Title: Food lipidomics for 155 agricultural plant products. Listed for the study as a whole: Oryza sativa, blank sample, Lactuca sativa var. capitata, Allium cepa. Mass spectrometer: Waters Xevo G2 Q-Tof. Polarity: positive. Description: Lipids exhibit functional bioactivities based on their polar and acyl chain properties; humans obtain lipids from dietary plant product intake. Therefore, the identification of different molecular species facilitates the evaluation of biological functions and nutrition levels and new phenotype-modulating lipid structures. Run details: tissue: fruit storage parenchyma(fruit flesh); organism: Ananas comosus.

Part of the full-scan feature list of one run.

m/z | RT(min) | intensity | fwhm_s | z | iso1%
207.163 | 8.66 | 3.7e2 | 7 | - | -
1205.334 | 8.66 | 3.3e2 | 8 | - | -
690.615 | 8.67 | 6.4e2 | 3 | 1 | 52
273.255 | 8.67 | 5.8e2 | 3 | - | -
169.083 | 8.67 | 3.9e2 | 2 | - | -
409.376 | 8.67 | 2.7e2 | 6 | - | -
171.146 | 8.67 | 5.6e2 | 4 | - | -
114.094 | 8.67 | 3.3e2 | 3 | - | -
760.578 | 8.67 | 3.3e2 | 4 | - | -
199.168 | 8.67 | 3.2e2 | 8 | - | -
786.603 | 8.67 | 2.8e2 | 5 | - | -
863.784 | 8.68 | 1.0e3 | 4 | - | -
822.760 | 8.68 | 4.6e2 | 6 | - | -
395.365 | 8.68 | 3.9e2 | 1 | - | -
943.831 | 8.69 | 9.0e2 | 6 | - | -
690.509 | 8.69 | 5.3e2 | 2 | - | -
864.799 | 8.69 | 4.3e2 | 7 | - | -
129.106 | 8.69 | 3.4e2 | 3 | - | -
716.520 | 8.69 | 3.3e2 | 3 | - | -
956.863 | 8.69 | 2.8e2 | 2 | - | -
169.138 | 8.70 | 7.4e2 | 3 | - | -
128.108 | 8.70 | 4.6e2 | 5 | - | -
1016.913 | 8.70 | 4.6e2 | 3 | - | -
1018.909 | 8.70 | 3.0e2 | 3 | - | -
903.809 | 8.70 | 8.7e2 | 6 | - | -
876.814 | 8.70 | 5.0e2 | 4 | - | -
866.817 | 8.70 | 3.8e2 | 2 | - | -
810.745 | 8.70 | 3.6e2 | 2 | - | -
111.093 | 8.71 | 8.8e2 | 3 | 1 | 15
658.644 | 8.71 | 8.7e2 | 2 | - | -
1030.918 | 8.71 | 3.7e2 | 3 | - | -
825.775 | 8.71 | 7.6e2 | 4 | - | -
171.150 | 8.71 | 5.5e2 | 4 | - | -
970.834 | 8.71 | 5.3e2 | 10 | - | -
823.768 | 8.71 | 2.7e2 | 2 | - | -
167.036 | 8.71 | 4.9e2 | 4 | - | -
251.194 | 8.71 | 2.9e2 | 2 | - | -
450.353 | 8.71 | 2.8e2 | 5 | - | -
838.773 | 8.72 | 5.1e2 | 3 | - | -
954.851 | 8.72 | 8.8e2 | 4 | 1 | 41
969.858 | 8.72 | 7.0e2 | 4 | 1 | 51
427.382 | 8.72 | 5.1e2 | 4 | - | -
931.773 | 8.72 | 4.8e2 | 3 | 1 | 61
139.125 | 8.72 | 3.8e2 | 1 | - | -
198.158 | 8.72 | 3.0e2 | 3 | - | -
982.858 | 8.72 | 2.9e2 | 2 | - | -
930.845 | 8.73 | 5.1e2 | 4 | - | -
1044.921 | 8.73 | 4.9e2 | 1 | - | -
129.102 | 8.73 | 3.8e2 | 4 | - | -
996.852 | 8.73 | 3.4e2 | 2 | - | -
796.724 | 8.73 | 4.7e2 | 4 | - | -
850.816 | 8.73 | 3.2e2 | 3 | - | -
718.546 | 8.75 | 3.4e2 | 6 | - | -
888.801 | 8.76 | 7.9e2 | 3 | - | -
838.787 | 8.76 | 4.1e2 | 3 | - | -
139.124 | 8.77 | 3.9e2 | 11 | - | -
692.539 | 8.77 | 3.5e2 | 4 | - | -
866.810 | 8.79 | 8.6e2 | 6 | - | -
128.105 | 8.79 | 5.5e2 | 4 | - | -
853.793 | 8.79 | 4.9e2 | 7 | - | -
865.797 | 8.79 | 4.4e2 | 18 | - | -
1358.396 | 8.79 | 2.7e2 | 6 | - | -
338.336 | 8.80 | 4.2e2 | 6 | - | -
1307.389 | 8.81 | 7.3e2 | 4 | 1 | 30
714.514 | 8.81 | 3.5e2 | 9 | - | -
129.105 | 8.82 | 4.7e2 | 7 | - | -
151.124 | 8.82 | 3.2e2 | 20 | - | -
383.363 | 8.83 | 5.8e2 | 4 | - | -
864.808 | 8.83 | 4.2e2 | 6 | - | -
838.762 | 8.83 | 4.1e2 | 4 | - | -
1357.394 | 8.83 | 3.9e2 | 7 | - | -
1022.806 | 8.83 | 3.6e2 | 5 | - | -
856.758 | 8.83 | 3.2e2 | 6 | - | -
183.145 | 8.83 | 3.1e2 | 4 | - | -
967.867 | 8.84 | 4.1e2 | 6 | - | -
921.815 | 8.84 | 2.9e2 | 4 | - | -
855.731 | 8.85 | 9.2e2 | 5 | 1 | 39
871.575 | 8.85 | 3.7e2 | 8 | - | -
199.169 | 8.85 | 3.5e2 | 10 | - | -
718.549 | 8.85 | 3.2e2 | 5 | - | -
927.833 | 8.86 | 8.9e2 | 5 | - | -
966.874 | 8.88 | 9.0e2 | 7 | - | -
946.840 | 8.88 | 7.8e2 | 3 | - | -
932.821 | 8.88 | 4.8e2 | 3 | - | -
1216.398 | 8.88 | 3.7e2 | 6 | - | -
131.108 | 8.88 | 3.1e2 | 6 | - | -
992.873 | 8.89 | 8.4e2 | 7 | 1 | 92
890.811 | 8.89 | 7.1e2 | 9 | - | -
1217.392 | 8.89 | 5.8e2 | 3 | 1 | 67
383.371 | 8.89 | 4.5e2 | 8 | - | -
920.851 | 8.90 | 1.0e3 | 4 | - | -
992.894 | 8.90 | 9.7e2 | 4 | 1 | 67
897.726 | 8.90 | 9.2e2 | 6 | - | -
946.853 | 8.90 | 9.0e2 | 3 | - | -
890.828 | 8.90 | 7.7e2 | 9 | - | -
898.743 | 8.90 | 4.2e2 | 3 | - | -
853.811 | 8.90 | 4.0e2 | 3 | - | -
838.781 | 8.91 | 7.4e2 | 7 | - | -
1006.890 | 8.91 | 4.8e2 | 2 | - | -
950.833 | 8.91 | 3.4e2 | 7 | - | -
